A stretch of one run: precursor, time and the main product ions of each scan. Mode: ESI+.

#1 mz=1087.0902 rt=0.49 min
TOP [above 50% of base peak]: 922.008 | HIGH [15-50%]: 923.013 | MID [4-15%]: 166.086 | LOW [below 4%]: 924.017

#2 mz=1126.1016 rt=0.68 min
TOP [above 50% of base peak]: 188.071,205.095 | HIGH [15-50%]: 922.013 | MID [4-15%]: 146.063,189.073,203.135,206.097,923.014

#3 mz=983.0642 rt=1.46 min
TOP [above 50% of base peak]: 922.013 | HIGH [15-50%]: 923.015 | MID [4-15%]: 426.122,521.687,590.230,619.811,626.017,639.249,654.829,688.007,722.057,758.674,761.918,774.733,922.174,922.222,923.984,924.041

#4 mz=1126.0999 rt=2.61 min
TOP [above 50% of base peak]: 188.070,205.097,922.004 | HIGH [15-50%]: 189.073,206.093 | MID [4-15%]: 146.058,203.048,328.126,348.068,354.164,588.230,673.422,801.668,922.992,923.089,1028.174,1084.837,1112.023

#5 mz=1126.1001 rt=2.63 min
TOP [above 50% of base peak]: 188.070,205.096 | HIGH [15-50%]: 922.008 | MID [4-15%]: 189.075,206.102,206.141,227.073,452.249,503.220,551.326,589.769,721.336,729.284,752.268,842.409,872.337,923.007,1123.843

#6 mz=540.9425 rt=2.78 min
TOP [above 50% of base peak]: 201.122,226.130,231.100,244.127,274.102,296.139,341.186,342.186,363.137,538.253,538.292 | HIGH [15-50%]: 110.071,392.216,508.232,523.783,531.302,537.784,538.329

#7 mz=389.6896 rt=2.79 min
TOP [above 50% of base peak]: 110.071,215.139,354.165,356.146 | HIGH [15-50%]: 84.046,118.087,129.103,167.083,197.132,199.107,216.140,221.104,227.101,229.150,239.121,267.108,354.673,378.138

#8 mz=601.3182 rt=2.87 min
TOP [above 50% of base peak]: 601.318 | HIGH [15-50%]: 369.179,454.265,482.259,599.338 | MID [4-15%]: 129.102,215.138,240.136,261.144,267.149,351.168,455.266,479.249,483.273,583.316,586.287,599.281,599.381

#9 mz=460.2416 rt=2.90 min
TOP [above 50% of base peak]: 215.137,272.157 | HIGH [15-50%]: 110.070,129.103,132.101,187.106,197.129,201.123,217.080,217.116,219.131,229.116,229.155,230.076,241.083,243.137,245.080,263.139

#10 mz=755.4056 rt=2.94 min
TOP [above 50% of base peak]: 230.112,343.195,526.295,755.404 | HIGH [15-50%]: 325.148,327.200,385.219,398.237,413.213,438.238,498.303,509.278,527.307 | MID [4-15%]: 200.101,396.191,414.209,481.276,499.322

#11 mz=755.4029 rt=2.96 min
TOP [above 50% of base peak]: 230.114,343.194,413.211,526.299,755.407 | HIGH [15-50%]: 214.119,325.154,327.204,396.182,398.238,438.235,498.303,527.297 | MID [4-15%]: 314.143,385.228,399.239,481.278,510.271

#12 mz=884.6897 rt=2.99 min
TOP [above 50% of base peak]: 244.128 | HIGH [15-50%]: 331.164 | MID [4-15%]: 227.106,274.102,332.176,366.140,415.205,484.220,516.238,540.303,588.276,619.264,806.039,880.431,881.365,881.450,882.418,882.497

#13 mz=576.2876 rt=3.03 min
TOP [above 50% of base peak]: 229.155,576.286 | HIGH [15-50%]: 104.054,116.071,132.100,159.093,187.107,200.138,201.121,215.134,228.175,230.076,243.131,274.140,348.166,387.232,574.277,574.316

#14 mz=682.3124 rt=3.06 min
TOP [above 50% of base peak]: 682.308 | HIGH [15-50%]: 116.067,215.139,456.208,679.293,679.344,680.319,680.364 | MID [4-15%]: 166.087,229.153,230.079,326.145,382.190,442.261,466.207,473.184,643.958,664.259

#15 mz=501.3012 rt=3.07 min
TOP [above 50% of base peak]: 86.096,101.071,129.101,155.081,157.134,197.130,200.102,226.121,299.171,474.231 | HIGH [15-50%]: 154.097,172.105,185.128,229.155,240.138,256.128,345.186,446.239

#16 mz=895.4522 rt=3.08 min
TOP [above 50% of base peak]: 895.451 | HIGH [15-50%]: 693.354 | MID [4-15%]: 325.192,413.240,483.219,563.267,580.270,653.275,665.355,676.338,694.356 | LOW [below 4%]: 263.134,387.166,414.239,465.215,484.225,485.214,695.361

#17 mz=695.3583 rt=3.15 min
TOP [above 50% of base peak]: 695.356 | HIGH [15-50%]: 215.137,253.118,373.207 | MID [4-15%]: 110.071,203.103,226.116,229.155,279.131,407.193,481.210,482.219,515.245,588.289,588.794,692.339,693.324,693.361

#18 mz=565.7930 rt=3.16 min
TOP [above 50% of base peak]: 129.101,201.124,229.155,239.112,243.136,557.283,565.796 | HIGH [15-50%]: 120.080,127.088,132.100,136.077,186.123,223.019,230.115,253.122,259.078,324.147,549.255

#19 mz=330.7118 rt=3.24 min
TOP [above 50% of base peak]: 129.101,136.075 | HIGH [15-50%]: 112.086,120.079,141.064,143.119,147.115,157.106,173.126,174.133,183.149,186.122,215.140,229.156,263.142,268.180,285.206,327.250

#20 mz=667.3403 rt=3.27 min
TOP [above 50% of base peak]: 230.113 | HIGH [15-50%]: 297.156,325.149 | MID [4-15%]: 129.101,136.076,183.148,197.128,201.122,213.088,215.141,226.116,229.118,229.155,231.117,241.080,298.160,326.158,343.198

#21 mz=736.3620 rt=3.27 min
TOP [above 50% of base peak]: 129.102,171.113,215.138,244.092,306.145,386.207,397.168,414.199,441.171,509.233,693.358 | HIGH [15-50%]: 279.130,323.174,364.184,380.155,511.240,554.258,719.352

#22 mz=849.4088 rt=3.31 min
TOP [above 50% of base peak]: 849.407 | HIGH [15-50%]: 502.249 | MID [4-15%]: 348.163,560.247 | LOW [below 4%]: 217.117,229.154,263.138,317.177,349.165,503.248,639.306,643.285,661.281,718.325,808.006,831.406,846.428,847.438

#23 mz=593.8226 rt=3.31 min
TOP [above 50% of base peak]: 229.117,593.825 | HIGH [15-50%]: 129.104,183.112,187.106,215.137,230.116,247.128,263.140,406.735,462.259,470.766,483.329,535.288,535.780,585.317,590.296,591.296

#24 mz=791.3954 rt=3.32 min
TOP [above 50% of base peak]: 435.190 | HIGH [15-50%]: 286.173 | MID [4-15%]: 173.094,185.093,229.150,233.095,251.103,286.139,357.171,357.213,417.183,436.194,437.190,506.224,624.336,642.351,788.452,791.392

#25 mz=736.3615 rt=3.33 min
TOP [above 50% of base peak]: 736.361 | HIGH [15-50%]: 244.092,285.158,301.112,306.143,323.171,384.150,386.202,414.197,441.173,509.230,528.274,554.250,693.356,694.365,719.329,720.340 | MID [4-15%]: 284.084

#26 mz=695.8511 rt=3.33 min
TOP [above 50% of base peak]: 244.092,357.177,695.852 | HIGH [15-50%]: 215.140,358.171,497.233,514.263,564.247,574.310,574.806,596.302,613.330,674.342,684.363,687.843,693.366 | MID [4-15%]: 216.099,687.340

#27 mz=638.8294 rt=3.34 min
TOP [above 50% of base peak]: 414.234 | HIGH [15-50%]: 215.138,229.155,243.134,382.208,481.278,636.333,638.831 | MID [4-15%]: 263.137,297.160,398.235,400.215,401.219,464.247,526.297,535.286,552.311,636.286

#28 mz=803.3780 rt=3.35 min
TOP [above 50% of base peak]: 415.255,668.287,686.298,803.377 | HIGH [15-50%]: 298.175,311.135,371.116,424.217,442.230,472.275,555.204,559.308,573.214,640.291,650.281,658.302,669.286,687.301

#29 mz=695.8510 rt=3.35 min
TOP [above 50% of base peak]: 244.092,357.174,695.852 | HIGH [15-50%]: 215.141,229.156,271.176,351.200,358.184,497.233,514.263,564.241,574.305,596.299,613.333,667.346,674.348,674.851,684.365

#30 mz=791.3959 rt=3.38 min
TOP [above 50% of base peak]: 435.190 | HIGH [15-50%]: 286.174,436.190,506.226,791.396 | MID [4-15%]: 173.091,185.090,229.156,233.096,251.105,268.129,286.138,287.178,338.135,357.214,437.194,507.231,642.345

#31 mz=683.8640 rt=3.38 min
TOP [above 50% of base peak]: 683.863 | MID [4-15%]: 229.153,230.113,286.174,369.176,467.263,470.296,483.218,618.313,674.370,675.372 | LOW [below 4%]: 233.147,473.234,566.325,676.317,681.336,681.387,682.329

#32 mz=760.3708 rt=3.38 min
TOP [above 50% of base peak]: 760.374 | HIGH [15-50%]: 201.122,229.118,229.152,286.150,300.155,339.202,405.177,454.232,514.261,568.311,717.358,718.363,743.341 | MID [4-15%]: 215.111,415.254,502.293,612.259

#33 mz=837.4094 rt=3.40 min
TOP [above 50% of base peak]: 837.406 | HIGH [15-50%]: 515.242,672.329,794.405,820.380 | MID [4-15%]: 187.146,215.137,229.155,301.116,323.169,357.178,441.169,612.309,623.284,629.329,655.305,795.403,821.386

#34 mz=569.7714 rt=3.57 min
TOP [above 50% of base peak]: 201.123,229.118,229.155 | HIGH [15-50%]: 132.101,136.075,182.080,211.141,215.139,217.083,223.157,245.071,251.149,277.117,279.129,297.110,320.159 | MID [4-15%]: 343.157,358.199

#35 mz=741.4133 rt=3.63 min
TOP [above 50% of base peak]: 741.411 | HIGH [15-50%]: 398.165,511.251,610.316 | MID [4-15%]: 211.141,217.115,229.154,326.171,400.212,469.230,483.255,497.230,512.259,582.321,611.320,628.331,738.408,739.501

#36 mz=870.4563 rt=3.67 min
TOP [above 50% of base peak]: 628.328,870.457 | HIGH [15-50%]: 398.167,497.237,629.331,640.292,739.360 | MID [4-15%]: 215.138,229.155,287.135,399.170,498.232,622.281,630.333,641.298,721.351,722.340,740.359

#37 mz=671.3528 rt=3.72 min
TOP [above 50% of base peak]: 227.102,443.250 | HIGH [15-50%]: 129.101,166.088,187.145,199.106,201.122,215.136,229.118,229.156,251.120,326.172,327.178,456.319 | MID [4-15%]: 206.100,217.156,230.157,279.115

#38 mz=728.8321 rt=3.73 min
TOP [above 50% of base peak]: 728.830 | HIGH [15-50%]: 386.163,492.220,535.215,698.284 | MID [4-15%]: 215.137,229.156,303.128,398.278,499.194,500.266,517.204,670.285,680.269,699.280,719.824,726.348,726.425

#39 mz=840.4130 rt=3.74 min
TOP [above 50% of base peak]: 840.415 | HIGH [15-50%]: 197.129,310.208,350.134,473.276,481.210,602.309 | MID [4-15%]: 169.132,183.148,229.156,293.114,316.185,445.279,531.208,603.319,659.349,741.347,838.409

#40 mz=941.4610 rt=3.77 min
TOP [above 50% of base peak]: 741.344,941.460 | HIGH [15-50%]: 374.206,503.250,742.349 | MID [4-15%]: 211.145,293.116,298.174,411.259,531.208,532.209,556.312,560.269,574.321,703.367,704.371,743.354,760.391

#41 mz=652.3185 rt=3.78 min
TOP [above 50% of base peak]: 202.082,263.137,285.117,303.129,629.333,629.834,640.311,646.311,646.648,652.313 | HIGH [15-50%]: 136.076,215.139,229.153,386.164,499.258,630.333,640.638,650.340

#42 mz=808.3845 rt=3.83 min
TOP [above 50% of base peak]: 120.081,349.148,448.219,808.383 | HIGH [15-50%]: 201.122,202.082,214.116,215.140,229.115,229.155,235.112,329.146,350.151,361.170,460.242,607.314,742.893,806.407

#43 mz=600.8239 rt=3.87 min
TOP [above 50% of base peak]: 116.070,226.119,297.189,333.683,358.164,430.733,438.235,444.260,472.254,535.287 | HIGH [15-50%]: 212.101,215.138,229.114,243.140,313.154,325.186,372.174,382.209

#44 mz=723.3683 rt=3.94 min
TOP [above 50% of base peak]: 607.817,608.316 | HIGH [15-50%]: 185.163,213.159,229.116,229.153,247.127,375.184,397.204,542.271,608.821,723.368 | MID [4-15%]: 201.125,215.140,456.280,496.271,572.219,599.314

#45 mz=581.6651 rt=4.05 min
TOP [above 50% of base peak]: 581.662 | HIGH [15-50%]: 129.102,215.137,233.148,556.784 | MID [4-15%]: 132.102,186.125,226.118,229.151,243.138,499.324,500.240,515.223,517.335,557.290,575.652,575.991,579.753

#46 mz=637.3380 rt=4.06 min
TOP [above 50% of base peak]: 249.126,637.342 | HIGH [15-50%]: 86.096,132.101,136.075,201.122,211.150,215.137,229.119,229.150,243.127,260.103,279.167,358.160,373.198,505.263,513.783,635.360

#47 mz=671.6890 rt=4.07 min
TOP [above 50% of base peak]: 263.138 | HIGH [15-50%]: 264.140,431.213 | MID [4-15%]: 120.081,215.136,229.156,279.098,318.130,323.172,457.264,458.270,507.205,544.296,585.303,669.419,671.696 | LOW [below 4%]: 136.077,586.303

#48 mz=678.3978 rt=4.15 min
TOP [above 50% of base peak]: 678.399 | HIGH [15-50%]: 120.082,199.182,227.174,229.154,246.181,263.137,597.393,676.381 | MID [4-15%]: 129.104,159.092,215.140,243.129,415.254,510.299,597.886,660.386,674.896

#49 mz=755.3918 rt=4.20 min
TOP [above 50% of base peak]: 755.393 | HIGH [15-50%]: 229.152,528.263,752.410 | MID [4-15%]: 187.143,205.095,234.111,263.137,295.163,540.230,556.329,589.294,608.304,625.356,642.355,643.315,752.254,753.381

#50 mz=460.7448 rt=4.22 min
TOP [above 50% of base peak]: 120.080,431.262 | HIGH [15-50%]: 86.099,102.055,143.118,166.087,189.084,201.122,202.083,213.162,215.143,217.127,230.076,277.114,279.172,285.190,302.219,413.248

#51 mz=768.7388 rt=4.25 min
TOP [above 50% of base peak]: 768.735 | HIGH [15-50%]: 145.095,159.087,173.091,215.140,229.116,247.127,383.188,493.192,500.272,556.319,640.258,707.298,708.363,714.382,765.377,766.359,766.404

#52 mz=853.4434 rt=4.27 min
TOP [above 50% of base peak]: 853.449 | HIGH [15-50%]: 187.109,216.098,263.137,315.167,808.004,850.397,850.493,851.391 | MID [4-15%]: 215.139,531.320,544.238,612.287,616.261,848.441,849.427,849.461,849.924

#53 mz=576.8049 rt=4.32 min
TOP [above 50% of base peak]: 120.079,219.148 | HIGH [15-50%]: 220.150,247.143,300.152,362.208,564.314,565.317,576.805 | MID [4-15%]: 159.089,166.086,185.130,201.122,217.133,245.125,248.145,343.158,417.244

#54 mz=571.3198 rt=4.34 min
TOP [above 50% of base peak]: 86.098,201.123,229.117,258.143,362.209 | HIGH [15-50%]: 120.079,129.103,136.075,145.058,159.092,199.180,215.134,217.133,223.107,245.132,265.150,398.162,426.203

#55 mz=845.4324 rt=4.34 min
TOP [above 50% of base peak]: 843.129,843.393,843.621,843.887,845.426 | HIGH [15-50%]: 229.154,415.250,790.875,842.429,842.950,843.475 | MID [4-15%]: 341.217,353.183,384.253,562.321,617.319,714.392,807.996

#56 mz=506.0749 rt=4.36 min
TOP [above 50% of base peak]: 187.143 | HIGH [15-50%]: 120.083,129.103,166.085,171.111,199.177,201.125,215.139,226.150,229.152,263.139,357.178,478.310 | MID [4-15%]: 159.090,243.172,260.202,277.160,283.170

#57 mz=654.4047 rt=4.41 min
TOP [above 50% of base peak]: 342.201 | HIGH [15-50%]: 159.092,229.118,229.150,341.217,434.265,434.769,441.268,442.283,511.261 | MID [4-15%]: 129.100,136.077,201.121,228.136,343.207,539.261,548.797,549.293

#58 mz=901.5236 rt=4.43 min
TOP [above 50% of base peak]: 528.300,770.426,901.523 | HIGH [15-50%]: 415.218,416.223,529.303,641.387,642.392,657.346 | MID [4-15%]: 243.132,268.165,500.309,510.293,613.393,623.370,658.342,752.411,771.437

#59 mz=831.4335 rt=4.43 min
TOP [above 50% of base peak]: 831.435 | HIGH [15-50%]: 600.317,601.317,828.468,829.459 | MID [4-15%]: 215.139,228.134,229.150,470.204,583.294,584.293,584.813,615.348,666.357,714.410,824.458,827.968,829.864

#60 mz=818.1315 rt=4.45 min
TOP [above 50% of base peak]: 187.144,818.129 | HIGH [15-50%]: 120.081,185.097,188.145,215.135,229.153,557.321,685.372,686.380,811.390,813.862,814.401,815.439,815.874,816.354,816.465 | MID [4-15%]: 276.131

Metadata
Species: Homo sapiens
Mass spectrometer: maXis
Method: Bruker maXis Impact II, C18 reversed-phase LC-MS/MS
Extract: ethyl acetate and methanol
Clinical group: cystic fibrosis
Material: sputum
Project: Longitudinal CF Sputum Samples
Accession: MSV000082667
